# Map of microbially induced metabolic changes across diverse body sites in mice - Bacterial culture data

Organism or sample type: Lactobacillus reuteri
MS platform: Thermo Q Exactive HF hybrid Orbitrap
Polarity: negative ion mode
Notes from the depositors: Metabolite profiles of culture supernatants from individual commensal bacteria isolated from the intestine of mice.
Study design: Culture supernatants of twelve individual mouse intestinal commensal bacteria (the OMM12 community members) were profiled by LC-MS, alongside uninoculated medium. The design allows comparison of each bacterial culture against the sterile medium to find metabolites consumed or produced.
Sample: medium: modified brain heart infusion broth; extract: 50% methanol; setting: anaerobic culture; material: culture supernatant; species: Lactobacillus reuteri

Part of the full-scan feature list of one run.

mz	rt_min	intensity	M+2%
115.943	1.60	3.0e4	-
117.928	1.60	2.6e4	-
382.197	1.60	2.1e4	-
257.113	1.60	1.6e4	-
247.962	1.60	1.5e4	-
234.076	1.61	7.4e4	-
333.110	1.61	5.9e4	-
135.894	1.61	4.5e4	-
117.924	1.61	4.0e4	-
185.962	1.61	1.5e4	-
190.086	1.61	1.3e4	-
100.915	1.62	4.0e4	-
144.891	1.62	1.6e4	-
269.916	1.64	3.0e4	-
296.064	1.64	1.1e4	-
173.962	1.65	7.1e4	-
237.978	1.65	6.4e4	-
83.025	1.65	5.8e4	-
468.131	1.65	4.8e4	-
100.952	1.65	4.3e4	-
144.955	1.65	1.8e4	-
362.971	1.65	1.6e4	-
148.952	1.66	5.5e4	-
157.967	1.66	1.7e4	-
131.034	1.67	1.1e5	-
190.964	1.67	6.4e4	-
135.894	1.67	4.6e4	-
344.124	1.67	2.6e4	-
335.107	1.67	1.8e4	-
215.001	1.67	1.5e4	-
130.087	1.67	1.4e4	-
184.097	1.68	1.0e5	-
146.921	1.68	9.1e4	-
144.066	1.68	4.5e4	-
202.108	1.68	3.9e4	-
247.998	1.68	2.5e4	-
115.943	1.68	2.5e4	-
257.149	1.68	2.0e4	-
144.955	1.68	1.5e4	-
241.118	1.70	1.0e5	-
184.061	1.70	6.6e4	-
271.931	1.70	4.3e4	-
470.147	1.70	3.0e4	-
115.897	1.70	3.0e4	-
144.890	1.70	1.9e4	-
196.004	1.70	1.2e4	-
334.844	1.70	1.2e4	-
117.042	1.71	1.8e4	-
96.960	1.71	1.7e4	-
332.847	1.71	1.2e4	-
116.995	1.72	4.3e4	-
217.944	1.72	2.6e4	-
268.025	1.72	1.7e4	-
128.928	1.72	1.2e4	-
116.035	1.73	6.0e4	-
93.009	1.73	3.1e4	-
117.043	1.74	4.7e4	-
185.006	1.74	4.7e4	-
100.914	1.74	4.0e4	-
273.977	1.74	2.0e4	-
100.926	1.74	1.5e4	-
117.042	1.75	9.0e4	-
100.952	1.75	4.1e4	-
144.955	1.75	1.5e4	-
116.995	1.76	6.1e4	-
117.028	1.76	1.3e4	-
117.009	1.78	1.9e4	-
173.828	1.79	1.5e4	-
137.891	1.79	1.4e4	-
117.008	1.80	2.3e4	-
277.859	1.81	6.7e4	-
171.831	1.81	3.3e4	-
132.900	1.81	2.0e4	-
174.977	1.81	2.0e4	-
117.010	1.81	1.9e4	-
117.008	1.81	1.6e4	-
279.008	1.81	1.3e4	-
155.939	1.82	1.7e4	-
100.012	1.82	1.6e4	-
241.883	1.82	1.1e4	-
169.833	1.83	8.6e4	-
279.856	1.83	6.4e4	32
217.944	1.84	1.1e5	-
167.836	1.84	9.7e4	-
273.001	1.84	6.4e4	-
84.009	1.84	5.1e4	-
83.025	1.84	2.9e4	-
227.012	1.84	2.9e4	-
171.830	1.84	2.7e4	-
136.862	1.84	2.6e4	-
296.966	1.84	2.5e4	49
215.037	1.84	2.4e4	-
288.964	1.84	1.8e4	-
257.946	1.84	1.4e4	-
199.941	1.85	5.8e4	-
214.949	1.85	4.5e4	-
169.834	1.85	3.6e4	-
237.914	1.85	2.1e4	-
146.927	1.85	2.1e4	-
109.933	1.85	1.1e4	-
134.864	1.87	7.2e4	-
235.917	1.87	5.5e4	-
115.897	1.87	2.1e4	-
317.967	1.87	1.8e4	-
134.865	1.88	5.1e4	-
117.029	1.88	1.7e4	-
100.040	1.88	1.6e4	-
100.926	1.88	1.5e4	-
224.802	1.89	3.7e4	-
100.915	1.89	2.9e4	-
117.012	1.89	2.4e4	-
117.027	1.89	2.3e4	-
226.801	1.89	1.2e4	-
116.995	1.90	1.1e5	-
226.071	1.90	5.0e4	-
155.865	1.90	2.7e4	-
117.042	1.91	8.2e4	-
144.030	1.91	2.7e4	-
133.050	1.92	1.6e4	-
117.042	1.93	8.4e4	-
153.868	1.93	3.7e4	-
115.943	1.93	1.8e4	-
178.940	1.95	1.1e4	-
284.931	1.96	3.5e4	-
527.249	1.96	3.0e4	-
139.001	1.97	5.7e4	-
116.996	1.97	1.9e4	-
224.017	1.97	1.6e4	-
100.926	1.97	1.5e4	-
117.043	1.98	2.8e4	-
115.897	1.98	1.7e4	-
144.066	2.02	6.8e4	-
75.008	2.03	3.1e4	-
177.040	2.05	1.3e4	-
202.907	2.06	1.2e4	-
108.935	2.09	1.4e4	-
312.835	2.10	8.5e4	7
244.847	2.10	3.0e4	-
173.925	2.10	2.1e4	-
313.835	2.10	1.7e4	-
100.926	2.10	1.6e4	-
200.858	2.11	1.0e5	-
234.819	2.11	6.2e4	-
230.102	2.11	2.7e4	-
328.809	2.11	2.4e4	14
236.816	2.11	1.9e4	-
190.928	2.11	1.5e4	-
226.119	2.12	6.6e4	-
227.103	2.12	3.9e4	-
235.819	2.12	1.4e4	-
212.055	2.14	3.2e4	-
84.990	2.14	1.2e4	-
146.938	2.14	1.2e4	-
209.066	2.15	1.3e4	-
201.858	2.16	2.1e4	-
192.066	2.17	3.6e4	-
115.897	2.17	1.4e4	-
117.055	2.19	4.8e4	-
190.050	2.21	2.5e4	-
357.165	2.22	1.3e4	-
187.022	2.24	6.1e4	-
117.924	2.25	2.2e4	-
101.024	2.26	3.4e4	-
239.076	2.26	2.9e4	-
261.058	2.26	2.8e4	-
204.050	2.26	2.2e4	-
146.927	2.26	1.7e4	-
219.959	2.26	1.2e4	-
186.933	2.28	1.2e4	-
316.024	2.28	1.1e4	-
452.213	2.30	1.5e4	-
345.129	2.31	3.6e4	-
227.091	2.31	1.8e4	-
115.944	2.31	1.4e4	-
341.043	2.31	1.3e4	-
146.927	2.31	1.2e4	-
489.194	2.33	1.4e4	-
105.960	2.34	9.2e4	-
117.919	2.34	7.5e4	-
451.181	2.34	7.3e4	-
325.012	2.34	2.6e4	-
367.110	2.34	1.9e4	-
310.103	2.34	1.9e4	-
467.213	2.35	6.5e4	-
293.074	2.35	3.4e4	-
361.160	2.35	2.5e4	-
259.074	2.35	2.3e4	-
483.244	2.35	1.6e4	-
332.085	2.35	1.6e4	-
226.084	2.35	1.5e4	-
473.163	2.35	1.4e4	-
171.040	2.35	1.4e4	-
261.063	2.35	1.2e4	-
326.134	2.36	2.0e4	-
141.019	2.36	1.9e4	-
309.105	2.36	1.3e4	19
275.102	2.36	1.2e4	-
181.097	2.36	1.2e4	-
119.010	2.38	1.2e4	-
100.926	2.38	1.1e4	-
146.927	2.44	1.4e4	-
348.116	2.44	1.2e4	-
139.944	2.46	3.8e4	-
100.926	2.48	1.5e4	-
412.052	2.48	1.3e4	-
343.149	2.49	6.1e4	-
83.025	2.49	5.9e4	-
213.993	2.49	2.7e4	-
328.060	2.50	1.8e4	-
199.058	2.54	1.4e4	-
230.995	2.57	2.1e4	-
146.927	2.57	1.4e4	-
206.081	2.58	8.0e4	-
85.066	2.58	1.6e4	-
100.926	2.58	1.5e4	-
202.108	2.59	7.6e4	-
115.897	2.59	1.3e4	-
264.980	2.60	1.2e4	-
89.008	2.60	1.2e4	-
286.014	2.63	5.0e4	-
89.008	2.63	1.9e4	-
89.040	2.64	2.2e4	-
89.040	2.65	2.7e4	-
192.066	2.67	1.0e5	-
171.946	2.67	7.3e4	-
319.998	2.67	2.7e4	-
88.040	2.68	1.1e5	-
103.040	2.68	9.4e4	-
83.025	2.68	7.6e4	-
147.044	2.68	3.8e4	-
89.040	2.69	4.7e4	-
100.926	2.70	2.3e4	-
89.040	2.72	4.4e4	-
89.018	2.72	1.1e4	-
89.040	2.73	6.7e4	-
119.050	2.73	1.5e4	-
89.040	2.74	3.4e4	-
229.118	2.74	1.5e4	-
89.018	2.74	1.2e4	-
89.008	2.75	7.5e4	-
83.025	2.75	7.3e4	-
228.106	2.75	3.4e4	-
89.040	2.77	8.4e4	-
89.009	2.78	4.1e4	-
190.017	2.78	3.4e4	-
89.018	2.78	1.7e4	-
89.018	2.78	1.2e4	-
89.008	2.79	8.8e4	-
89.040	2.79	5.4e4	-
89.041	2.79	3.2e4	-
89.028	2.79	1.2e4	-
89.040	2.80	8.3e4	-
89.017	2.80	1.2e4	-
89.008	2.81	8.8e4	-
186.954	2.81	1.8e4	-
89.009	2.83	2.3e4	-
83.025	2.84	7.8e4	-
161.045	2.85	2.8e4	-
89.017	2.85	1.6e4	-
216.087	2.86	2.5e4	-
89.031	2.86	1.5e4	-
89.008	2.87	1.0e5	-
89.040	2.87	1.0e5	-
89.030	2.87	2.2e4	-
89.017	2.87	1.5e4	-
198.022	2.89	3.1e4	-
89.009	2.90	9.3e4	-
89.040	2.90	9.0e4	-
176.038	2.90	8.7e4	-
197.056	2.90	8.7e4	-
244.027	2.90	2.5e4	-
186.954	2.90	1.7e4	-
226.801	2.90	1.2e4	-
260.078	2.90	1.2e4	-
89.008	2.91	1.0e5	-
116.035	2.91	3.2e4	-
89.017	2.91	1.4e4	-
89.018	2.92	1.9e4	-
313.048	2.92	1.6e4	-
89.008	2.93	1.1e5	89
89.040	2.93	5.5e4	-
89.040	2.93	4.5e4	-
89.018	2.93	1.7e4	-
184.043	2.93	1.4e4	-
89.009	2.95	7.3e4	-
89.008	2.96	1.0e5	-
188.092	2.96	3.1e4	-
83.025	2.97	7.8e4	-
89.018	2.97	1.7e4	-
89.017	2.97	1.6e4	-
89.031	2.98	1.8e4	-
89.040	2.99	8.0e4	-
116.035	2.99	3.5e4	-
89.018	2.99	2.3e4	-
89.008	3.01	1.1e5	-
89.018	3.01	1.8e4	-
188.056	3.02	6.1e4	-
89.028	3.02	1.8e4	-
96.960	3.02	1.3e4	-
105.960	3.03	8.8e4	-
91.003	3.03	8.5e4	-
244.075	3.03	2.1e4	-
89.018	3.03	1.4e4	-
89.040	3.05	1.1e5	-
89.009	3.05	7.1e4	-
89.017	3.08	1.7e4	-
89.018	3.09	1.8e4	-
83.025	3.10	9.9e4	-
240.977	3.11	1.5e4	-
89.017	3.12	2.7e4	-
89.040	3.14	1.1e5	-
160.061	3.14	2.3e4	-
182.045	3.14	1.5e4	-
334.106	3.14	1.3e4	-
100.926	3.16	2.5e4	-
106.041	3.16	1.1e4	-
116.928	3.17	1.1e5	-
89.029	3.17	3.5e4	-
147.029	3.17	2.0e4	-
312.119	3.18	4.3e4	-
172.985	3.18	2.4e4	-
144.066	3.18	1.7e4	-
117.055	3.19	1.1e5	-
217.011	3.19	5.5e4	-
124.001	3.19	3.3e4	-
138.019	3.19	2.2e4	-
100.914	3.19	1.9e4	-
234.975	3.19	1.7e4	-
183.113	3.19	1.6e4	-
191.007	3.19	1.5e4	-
190.949	3.19	1.2e4	-
181.939	3.19	1.1e4	-
87.008	3.20	7.7e4	-
169.025	3.20	3.9e4	-
339.116	3.20	3.1e4	-
186.954	3.20	2.9e4	-
334.101	3.20	2.8e4	-
111.019	3.20	2.8e4	-
100.926	3.20	2.8e4	-
277.068	3.20	2.2e4	-
295.090	3.20	2.2e4	-
182.027	3.20	1.9e4	-
88.800	3.20	1.6e4	-
89.249	3.20	1.5e4	-
136.051	3.20	1.4e4	-
250.071	3.20	1.2e4	-
158.014	3.20	1.2e4	-
110.035	3.21	3.9e4	-
184.934	3.21	2.8e4	-
139.944	3.22	6.4e4	-
100.952	3.22	3.8e4	-
400.887	3.22	2.0e4	-
187.021	3.22	1.8e4	-
145.959	3.22	1.3e4	-
144.959	3.23	9.2e4	-
189.949	3.23	9.1e4	-
218.102	3.23	8.6e4	-
234.819	3.23	7.3e4	-
100.914	3.23	4.0e4	-
356.861	3.23	3.8e4	-
295.735	3.23	2.2e4	-
152.961	3.23	1.9e4	-
288.873	3.23	1.2e4	-
117.919	3.24	5.8e4	-
214.107	3.24	5.2e4	-
201.858	3.24	4.1e4	-
256.936	3.24	4.0e4	-
100.952	3.24	3.8e4	-
244.847	3.24	3.5e4	-
297.732	3.24	2.4e4	-
236.816	3.24	2.2e4	-
89.020	3.24	2.2e4	-
198.863	3.24	2.1e4	-
251.921	3.24	2.1e4	-
235.819	3.24	1.8e4	-
280.079	3.24	1.3e4	-
170.938	3.24	1.3e4	-
90.028	3.26	2.8e4	-
194.905	3.26	2.7e4	-
115.943	3.26	1.4e4	-
128.928	3.26	1.4e4	-
182.988	3.26	1.2e4	-
245.848	3.26	1.1e4	-
115.897	3.29	1.4e4	-
113.926	3.30	1.1e5	-
337.100	3.31	2.5e4	-
543.779	3.31	1.3e4	-
226.032	3.31	1.2e4	-
312.835	3.32	4.3e4	-
230.102	3.32	2.4e4	-
293.074	3.32	1.4e4	-
115.897	3.32	1.3e4	-
89.017	3.33	3.6e4	-
186.954	3.33	3.2e4	-
89.030	3.33	3.1e4	-
343.892	3.33	1.5e4	-
332.085	3.33	1.2e4	-
204.050	3.34	5.6e4	-
89.040	3.34	5.1e4	-
323.084	3.34	2.8e4	-
